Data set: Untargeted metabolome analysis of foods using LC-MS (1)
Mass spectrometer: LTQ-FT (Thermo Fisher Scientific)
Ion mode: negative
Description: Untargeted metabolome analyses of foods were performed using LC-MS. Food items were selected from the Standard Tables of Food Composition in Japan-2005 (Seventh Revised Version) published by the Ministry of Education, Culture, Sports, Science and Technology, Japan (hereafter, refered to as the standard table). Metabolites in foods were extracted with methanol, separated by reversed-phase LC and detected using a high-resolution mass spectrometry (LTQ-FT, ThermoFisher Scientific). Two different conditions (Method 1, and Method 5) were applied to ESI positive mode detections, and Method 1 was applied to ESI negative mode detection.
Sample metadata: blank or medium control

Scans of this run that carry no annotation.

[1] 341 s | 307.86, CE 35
Product m/z:
235.88 260.98 263.23 263.89 289.88
Abund:
4.73 4.10 5.25 100.00 5.80

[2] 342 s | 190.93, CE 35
Product m/z:
146.96
Abund:
100.00

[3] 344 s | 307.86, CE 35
Product m/z:
217.79 235.87 261.24 263.87 289.75 298.50
Abund:
5.90 6.91 10.15 100.00 16.83 7.03

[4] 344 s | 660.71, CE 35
Product m/z:
615.26
Abund:
100.00

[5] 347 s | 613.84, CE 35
Product m/z:
190.93 468.15 479.83 494.14 507.55 523.88 525.53 526.28 538.48 567.71 569.61 577.53 590.80 592.08 596.05 599.72
Abund:
8.53 5.15 16.22 11.88 4.19 8.04 24.35 7.29 12.84 8.79 15.52 18.43 100.00 21.11 7.56 11.70

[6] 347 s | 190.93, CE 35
Product m/z:
146.89
Abund:
100.00

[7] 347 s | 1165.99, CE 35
Product m/z:
906.20 1006.04 1073.48 1077.40 1120.89 1145.71
Abund:
15.08 100.00 29.69 15.82 40.04 26.68

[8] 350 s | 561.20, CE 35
Product m/z:
414.84 471.62 473.30 487.13 499.30 508.85 514.97 515.77 517.08 530.23 537.38 538.14 538.98
Abund:
27.27 8.70 12.24 13.15 80.62 15.52 22.02 35.13 100.00 12.27 25.59 80.37 9.54

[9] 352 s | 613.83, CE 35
Product m/z:
189.56 472.31 477.90 525.16 525.79 542.05 567.63 571.12 578.21 587.57 590.88 595.75 599.96 604.23
Abund:
34.13 33.15 11.13 9.56 18.53 17.15 30.25 33.37 9.32 46.75 100.00 13.65 34.16 11.08

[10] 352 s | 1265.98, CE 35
Product m/z:
1006.17 1105.97
Abund:
50.34 100.00

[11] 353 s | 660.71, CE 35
Product m/z:
218.73 262.91 352.90 486.07 570.85 584.48 586.97 594.37 613.76 615.02 615.74 624.69 631.47 638.63 641.73 643.73
Abund:
8.63 37.26 100.00 4.55 19.34 4.66 7.31 22.03 15.53 22.96 11.72 6.24 10.15 14.73 24.26 4.66

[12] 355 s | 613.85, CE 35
Product m/z:
182.68 205.00 360.83 467.89 483.48 525.69 550.87 567.62 568.32 570.53 580.40 581.93 591.33 595.95 608.18 613.59
Abund:
11.30 12.73 11.28 11.92 12.04 95.46 12.02 43.21 11.08 11.76 50.05 66.80 100.00 39.09 43.19 21.31

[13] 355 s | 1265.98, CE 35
Product m/z:
895.57 1005.72 1105.95
Abund:
9.44 15.56 100.00

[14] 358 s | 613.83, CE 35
Product m/z:
437.94 467.80 481.67 511.98 523.88 525.87 539.70 541.24 543.09 567.67 569.80 582.39 594.85 596.52 604.22
Abund:
9.45 10.88 38.45 11.69 66.99 20.67 27.66 10.22 14.70 15.50 16.80 51.86 32.06 100.00 18.03

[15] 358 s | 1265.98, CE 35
Product m/z:
1106.13
Abund:
100.00

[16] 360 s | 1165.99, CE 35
Product m/z:
1006.09 1135.31
Abund:
100.00 25.59

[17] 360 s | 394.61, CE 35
Product m/z:
193.07 320.85 348.14 349.27 350.05 350.88 372.26 376.47 377.12 394.89
Abund:
53.12 32.18 53.96 36.74 70.36 99.22 47.14 100.00 26.29 19.17

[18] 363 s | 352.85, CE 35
Product m/z:
190.81 218.95 262.87 265.02 308.93
Abund:
6.40 15.25 100.00 16.77 25.85

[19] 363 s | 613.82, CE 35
Product m/z:
396.92 467.03 479.69 481.52 524.78 526.06 528.27 545.13 557.79 567.06 567.90 583.63 590.91 601.04
Abund:
29.13 47.63 13.79 41.41 58.89 76.66 8.27 32.93 8.33 20.79 55.81 26.12 100.00 39.77

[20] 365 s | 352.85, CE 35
Product m/z:
218.86 262.83 264.76 306.97 309.07
Abund:
9.38 100.00 13.78 5.07 5.03

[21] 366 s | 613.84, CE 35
Product m/z:
322.18 468.16 482.13 523.33 524.72 525.75 538.01 539.82 567.78 569.31 570.77 577.87 581.44 590.72 595.39 613.56
Abund:
6.20 4.85 4.86 8.86 21.06 28.44 6.67 11.65 28.96 30.49 38.43 23.62 8.29 100.00 49.02 7.12

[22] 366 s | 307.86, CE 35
Product m/z:
219.69 235.79 260.91 263.88 285.43 289.90
Abund:
4.00 5.28 6.43 100.00 7.94 7.22

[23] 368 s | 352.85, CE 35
Product m/z:
262.88 264.90 308.88
Abund:
100.00 6.55 5.78

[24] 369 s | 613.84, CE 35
Product m/z:
308.03 544.82 568.10 581.78 590.77 593.11 595.83 597.65
Abund:
31.03 13.23 22.94 51.90 71.88 100.00 34.94 12.44

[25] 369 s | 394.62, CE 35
Product m/z:
303.96 331.18 350.87 376.31 377.28
Abund:
100.00 18.55 16.28 20.02 66.46

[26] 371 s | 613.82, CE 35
Product m/z:
348.15 467.96 522.02 523.96 525.22 526.50 535.72 539.69 545.47 549.82 569.47 577.57 581.39 583.03 585.04 590.90 591.73 595.84
Abund:
72.27 21.40 29.22 14.26 33.79 15.93 34.52 30.96 14.26 24.12 29.15 17.90 40.80 79.44 16.65 100.00 18.75 20.26

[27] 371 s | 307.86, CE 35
Product m/z:
263.87 289.43
Abund:
100.00 4.07

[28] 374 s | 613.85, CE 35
Product m/z:
435.88 465.27 479.80 523.90 525.96 549.03 567.25 567.96 568.70 581.85 583.70 590.90 595.76 604.13 605.47
Abund:
14.71 12.14 12.76 73.44 20.90 27.51 33.86 75.39 20.06 39.04 14.84 100.00 29.08 35.23 9.38

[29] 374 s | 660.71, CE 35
Product m/z:
263.09 352.82 531.85 541.56 543.09 570.89 573.05 614.67 615.63 616.46 637.70 642.89
Abund:
27.49 100.00 43.58 7.26 6.74 11.43 15.94 25.22 7.24 7.24 18.07 26.81

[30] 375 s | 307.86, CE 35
Product m/z:
263.91
Abund:
100.00

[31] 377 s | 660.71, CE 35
Product m/z:
262.53 264.82 353.01 570.74 573.02 588.64 608.02 614.78 616.79 623.54 636.97
Abund:
5.90 12.96 100.00 66.02 5.29 5.12 18.77 26.46 9.33 17.40 91.70

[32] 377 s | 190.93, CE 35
Product m/z:
146.81
Abund:
100.00

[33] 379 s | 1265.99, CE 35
Product m/z:
1006.00 1106.14
Abund:
24.02 100.00

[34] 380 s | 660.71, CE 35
Product m/z:
218.76 262.99 265.11 352.83 570.64 571.88 572.76 598.97 614.71 622.46 631.15 632.67 642.76
Abund:
14.45 29.71 8.35 100.00 12.66 12.24 9.89 12.21 16.91 6.81 14.43 4.60 6.31

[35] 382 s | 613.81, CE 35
Product m/z:
505.28 524.11 525.67 539.74 540.75 552.90 567.56 568.18 572.44 590.36 595.33 599.65
Abund:
64.70 11.96 100.00 17.61 11.19 23.12 68.41 7.09 26.07 66.02 13.94 18.32

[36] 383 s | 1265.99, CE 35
Product m/z:
1006.02 1106.03 1219.62
Abund:
58.59 74.51 100.00

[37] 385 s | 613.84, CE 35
Product m/z:
466.72 467.82 481.96 523.92 525.80 545.24 567.68 569.85 570.79 571.86 575.89 577.58 590.33 591.41 613.92
Abund:
25.29 14.11 5.30 28.52 6.90 23.95 100.00 29.25 9.39 8.33 61.38 5.30 7.97 22.64 28.66

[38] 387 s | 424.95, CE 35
Product m/z:
334.93 341.84 350.95 351.93 353.50 369.03 378.91 380.73 396.94 404.69 406.82 415.89 425.06
Abund:
13.29 11.29 50.20 21.51 22.68 33.67 54.74 64.31 29.03 8.60 100.00 36.72 6.56

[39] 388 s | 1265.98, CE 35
Product m/z:
481.84 905.87 1105.95
Abund:
6.02 5.89 100.00

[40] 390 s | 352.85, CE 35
Product m/z:
190.90 262.89 264.90 308.95
Abund:
5.57 100.00 11.68 4.73

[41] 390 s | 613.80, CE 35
Product m/z:
468.12 523.78 528.67 537.54 540.11 545.98 567.04 569.19 569.95 570.58 577.86 583.87 591.05 595.00 596.96 600.05 604.81 613.57
Abund:
53.86 59.33 58.06 58.35 49.34 70.90 68.36 43.07 20.42 28.12 19.86 14.44 100.00 17.15 18.93 18.95 25.27 19.10

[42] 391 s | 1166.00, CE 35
Product m/z:
1006.12 1047.37 1059.92 1091.34 1097.78 1146.21
Abund:
100.00 5.40 51.22 44.70 4.88 30.91

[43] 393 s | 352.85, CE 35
Product m/z:
190.85 218.89 262.84 264.97 306.84 308.92 334.95
Abund:
5.87 15.49 100.00 19.98 10.23 10.52 4.25

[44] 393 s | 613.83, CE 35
Product m/z:
262.14 467.53 523.81 525.15 525.81 549.27 551.81 567.83 569.45 570.24 590.14 595.18 595.89 596.62 604.97 609.25
Abund:
33.84 12.87 16.37 32.42 100.00 15.26 78.61 82.96 60.94 42.80 21.55 37.40 17.74 24.19 57.28 36.23

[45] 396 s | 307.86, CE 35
Product m/z:
236.02 262.09 263.83 289.78
Abund:
4.49 5.76 100.00 10.76

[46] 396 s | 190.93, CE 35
Product m/z:
146.90
Abund:
100.00

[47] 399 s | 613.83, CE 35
Product m/z:
217.87 467.22 525.23 525.96 526.65 567.77 582.27 590.16 596.73
Abund:
14.18 43.75 15.88 30.64 20.24 20.09 100.00 17.74 82.18

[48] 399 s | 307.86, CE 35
Product m/z:
217.91 263.84 289.99
Abund:
5.94 100.00 4.23

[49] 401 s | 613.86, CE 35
Product m/z:
392.10 467.93 523.70 525.86 526.76 539.86 541.83 545.74 567.85 569.62 590.70 592.25 595.90 604.45
Abund:
8.39 5.85 94.97 22.47 4.54 13.54 12.22 21.40 16.13 39.18 100.00 62.65 40.09 25.61

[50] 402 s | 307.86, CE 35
Product m/z:
217.89 261.09 263.84 289.79
Abund:
4.06 10.69 100.00 5.07

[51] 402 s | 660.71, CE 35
Product m/z:
220.91 309.12 352.94 470.28 557.84 570.78 571.85 586.86 616.57 617.51 623.97 627.47 629.27 629.92 637.53 638.32 643.02 660.60
Abund:
29.96 7.82 100.00 16.43 18.01 32.67 10.21 33.47 14.18 46.73 7.07 54.93 31.88 10.19 63.18 46.95 43.65 16.44

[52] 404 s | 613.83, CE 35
Product m/z:
405.17 467.98 476.10 508.31 523.84 525.80 554.77 558.78 565.46 567.82 568.86 569.62 570.27 588.33 591.02 595.51 604.71
Abund:
11.36 41.38 23.24 33.40 14.54 77.83 9.84 27.00 14.88 100.00 26.73 20.95 71.58 24.40 40.82 22.02 20.98

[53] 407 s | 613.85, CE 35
Product m/z:
478.12 480.90 523.67 526.08 540.84 558.23 565.95 567.85 568.62 570.39 585.97 590.24 590.96 595.32 604.86
Abund:
20.09 12.26 47.29 71.63 15.10 21.02 18.80 100.00 19.10 21.84 24.10 79.74 57.91 58.64 23.84

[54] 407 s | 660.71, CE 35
Product m/z:
262.99 352.92 614.68 628.83 630.97 637.82 642.95 651.64
Abund:
6.81 100.00 5.86 21.57 5.64 15.52 10.42 6.07

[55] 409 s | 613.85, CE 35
Product m/z:
484.63 525.87 530.71 539.64 541.06 567.79 569.67 570.80 582.20 588.03 591.29 595.84 598.87 604.91
Abund:
96.34 19.47 89.45 37.06 54.69 61.13 72.56 22.60 100.00 89.45 48.80 61.08 75.34 21.44

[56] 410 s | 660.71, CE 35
Product m/z:
262.95 352.98 518.71 559.85 570.60 572.82 592.68 596.61 614.39 616.37 637.38 650.37
Abund:
14.43 100.00 10.33 4.05 9.05 10.26 5.50 4.40 13.32 4.59 78.76 7.67

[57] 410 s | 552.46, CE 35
Product m/z:
407.12 424.02 461.92 480.76 505.87 506.79 508.69 523.15 524.90 528.55 532.84 534.38 543.48 552.25
Abund:
66.89 40.62 62.94 52.59 79.98 50.68 15.60 19.78 24.05 14.09 15.55 89.60 100.00 28.22

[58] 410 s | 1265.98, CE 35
Product m/z:
1009.68 1105.89
Abund:
11.69 100.00

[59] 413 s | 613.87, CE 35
Product m/z:
316.06 479.83 481.61 523.78 524.85 525.79 567.83 569.75 573.33 579.62 582.40 583.31 590.67 595.17 613.84
Abund:
7.04 6.52 26.46 24.88 5.36 10.53 100.00 57.28 22.07 9.96 9.63 34.57 21.12 14.01 23.05

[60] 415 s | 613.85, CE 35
Product m/z:
337.85 399.82 458.68 523.80 537.98 547.68 568.10 592.53 595.48 602.61 604.98
Abund:
18.99 11.18 6.06 18.90 14.90 18.32 100.00 12.34 5.11 4.17 10.20

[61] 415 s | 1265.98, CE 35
Product m/z:
1106.02 1221.55
Abund:
100.00 28.59

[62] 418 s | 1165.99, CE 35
Product m/z:
906.18 1006.13 1073.49 1119.20
Abund:
22.17 100.00 6.49 6.38

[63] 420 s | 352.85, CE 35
Product m/z:
163.01 198.99 218.79 262.83 265.24 282.19
Abund:
12.51 9.58 8.14 100.00 24.24 22.13

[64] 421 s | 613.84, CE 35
Product m/z:
379.99 523.77 525.77 566.74 567.88 569.47 570.41 576.47 591.40 595.95
Abund:
36.57 35.79 100.00 12.34 48.12 32.86 63.09 15.66 14.11 9.41

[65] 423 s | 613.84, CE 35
Product m/z:
297.11 525.64 595.68 604.48
Abund:
57.28 29.61 55.32 100.00

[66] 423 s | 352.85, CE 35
Product m/z:
190.92 218.81 262.81 264.83 306.96 308.96
Abund:
8.12 7.12 100.00 13.18 13.15 10.11

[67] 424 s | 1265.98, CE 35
Product m/z:
821.73 1005.85 1106.07 1245.94
Abund:
5.41 7.32 100.00 10.62

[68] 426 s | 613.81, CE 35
Product m/z:
351.03 404.72 476.88 523.88 524.91 525.62 529.71 566.98 567.65 568.29 569.80 584.37 584.99 587.08 590.54 591.18 595.84 604.47
Abund:
6.52 6.25 10.29 45.95 19.75 5.88 10.16 34.96 9.84 36.25 9.07 19.03 9.45 15.83 100.00 7.06 14.09 9.19

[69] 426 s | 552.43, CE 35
Product m/z:
422.95 462.95 465.27 477.94 486.50 505.12 505.82 506.88 507.82 508.85 509.80 519.91 521.75 529.37 533.74 534.75 537.17 542.71
Abund:
21.33 23.86 8.81 8.78 20.94 44.95 91.89 15.55 27.61 12.38 11.92 18.54 23.33 100.00 9.55 21.95 13.15 17.30

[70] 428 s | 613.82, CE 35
Product m/z:
467.79 469.80 498.41 523.76 525.80 566.87 567.72 569.45 578.77 581.92 585.51 590.77 596.86 603.91
Abund:
9.31 40.14 25.42 6.54 25.27 13.71 41.70 40.33 45.53 9.34 72.56 70.36 38.96 100.00

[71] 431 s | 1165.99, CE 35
Product m/z:
559.41 906.18 1006.11
Abund:
10.78 11.96 100.00

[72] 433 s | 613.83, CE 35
Product m/z:
463.78 467.61 525.83 570.55 578.36 590.53 595.69
Abund:
8.70 11.88 28.00 9.95 15.88 100.00 23.46

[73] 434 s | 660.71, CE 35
Product m/z:
262.87 352.81 424.05 544.05 572.42 590.42 614.86 628.35 629.78 632.51 637.49 642.77
Abund:
100.00 86.47 22.40 16.20 8.89 27.44 18.68 62.99 17.63 32.28 19.51 53.42

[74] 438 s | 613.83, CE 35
Product m/z:
450.01 523.62 527.07 537.95 544.10 549.70 567.82 568.62 584.83 586.37 590.27 590.96 597.04 604.43 606.24
Abund:
11.46 10.36 5.48 12.47 13.00 8.94 26.10 26.29 9.50 6.29 100.00 25.83 12.96 12.65 19.17
